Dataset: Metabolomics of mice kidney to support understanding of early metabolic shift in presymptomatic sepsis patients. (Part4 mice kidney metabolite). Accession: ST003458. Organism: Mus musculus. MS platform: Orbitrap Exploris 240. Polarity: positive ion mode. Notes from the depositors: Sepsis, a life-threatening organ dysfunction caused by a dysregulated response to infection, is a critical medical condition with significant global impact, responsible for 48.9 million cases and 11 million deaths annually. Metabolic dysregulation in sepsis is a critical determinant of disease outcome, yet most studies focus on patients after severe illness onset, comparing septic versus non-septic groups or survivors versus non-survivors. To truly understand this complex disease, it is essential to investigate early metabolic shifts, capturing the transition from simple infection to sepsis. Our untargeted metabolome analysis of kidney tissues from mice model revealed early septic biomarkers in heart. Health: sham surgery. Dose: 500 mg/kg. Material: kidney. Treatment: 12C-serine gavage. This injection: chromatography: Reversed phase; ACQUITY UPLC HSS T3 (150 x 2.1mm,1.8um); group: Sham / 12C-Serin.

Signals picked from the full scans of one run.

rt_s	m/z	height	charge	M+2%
433	847.770	4.8e5	-	-
433	824.569	4.7e5	-	-
433	765.403	3.2e5	-	-
433	117.091	2.7e5	-	-
433	945.284	1.7e6	2	-
433	758.400	1.6e6	-	-
433	758.300	1.5e6	-	-
433	771.405	1.5e6	-	-
433	771.204	1.3e6	-	-
433	758.502	1.2e6	-	-
433	631.027	1.2e6	-	-
433	771.306	1.1e6	-	-
433	758.602	1.1e6	-	-
433	630.359	1.1e6	-	-
433	945.034	9.6e5	-	-
433	770.424	9.3e5	-	-
433	842.443	7.5e5	3	-
433	771.104	7.3e5	-	-
433	830.457	6.7e5	-	-
433	785.408	6.3e5	-	-
433	687.618	5.7e5	-	-
433	759.701	5.7e5	-	-
433	857.734	5.4e5	2	-
433	761.026	5.2e5	-	-
433	842.891	4.1e5	-	-
433	273.167	3.2e5	-	-
433	167.107	2.6e5	-	-
433	84.960	2.3e5	-	-
433	792.651	2.2e5	-	-
434	783.014	1.8e6	-	-
434	562.571	1.5e6	2	-
434	770.256	1.3e6	3	-
434	711.650	1.3e6	-	-
434	813.444	1.2e6	3	-
434	562.320	1.1e6	2	-
434	711.466	1.0e6	-	-
434	784.812	8.9e5	-	-
434	783.114	8.8e5	-	-
434	869.125	8.7e5	3	-
434	711.557	7.6e5	-	-
434	924.108	7.3e5	-	-
434	825.210	6.8e5	2	-
434	925.269	6.0e5	-	-
434	757.086	5.6e5	-	-
434	788.007	5.3e5	-	-
434	711.741	4.7e5	-	-
434	824.959	4.7e5	2	-
434	784.714	4.6e5	-	-
434	830.654	4.4e5	-	-
434	788.411	3.5e5	-	-
434	101.060	3.1e5	-	-
434	745.401	2.9e5	-	-
434	883.476	2.9e5	-	-
435	782.313	1.1e6	-	-
435	199.094	1.1e6	-	-
435	155.047	1.0e6	-	-
435	177.112	9.6e5	-	-
435	103.039	9.5e5	-	-
435	777.689	6.7e5	-	-
435	689.395	4.7e5	3	-
435	330.239	3.1e5	-	-
435	332.197	1.7e6	-	-
435	392.255	6.3e5	-	-
435	787.410	3.6e5	-	-
435	876.460	3.3e5	-	-
436	863.213	6.2e5	-	-
436	486.168	5.2e5	-	-
436	862.966	4.6e5	-	-
437	863.467	8.8e5	-	-
437	88.021	8.4e5	-	-
437	669.112	8.2e5	-	-
437	669.362	7.6e5	-	-
437	794.109	6.7e5	3	-
437	179.107	6.4e5	-	-
437	770.269	4.6e5	-	-
437	133.101	4.0e5	-	-
437	668.861	3.8e5	-	-
437	898.312	3.1e5	-	-
437	163.061	3.1e5	-	-
437	231.207	1.8e6	-	-
437	189.112	1.0e6	-	-
437	171.102	8.8e5	-	-
437	203.128	8.3e5	-	-
437	769.529	8.0e5	-	-
437	769.431	6.6e5	-	-
437	151.112	6.4e5	-	-
437	854.588	6.3e5	-	-
437	769.330	5.9e5	-	-
437	690.870	5.4e5	-	-
437	691.121	5.2e5	-	-
437	747.427	5.1e5	-	-
437	769.230	4.4e5	-	-
437	202.144	3.7e5	-	-
437	223.130	3.1e5	-	-
437	107.085	2.9e5	-	-
437	183.102	2.8e5	-	-
437	854.366	2.6e5	-	-
438	714.919	6.3e5	-	-
438	842.251	6.1e5	-	-
438	854.812	5.9e5	-	-
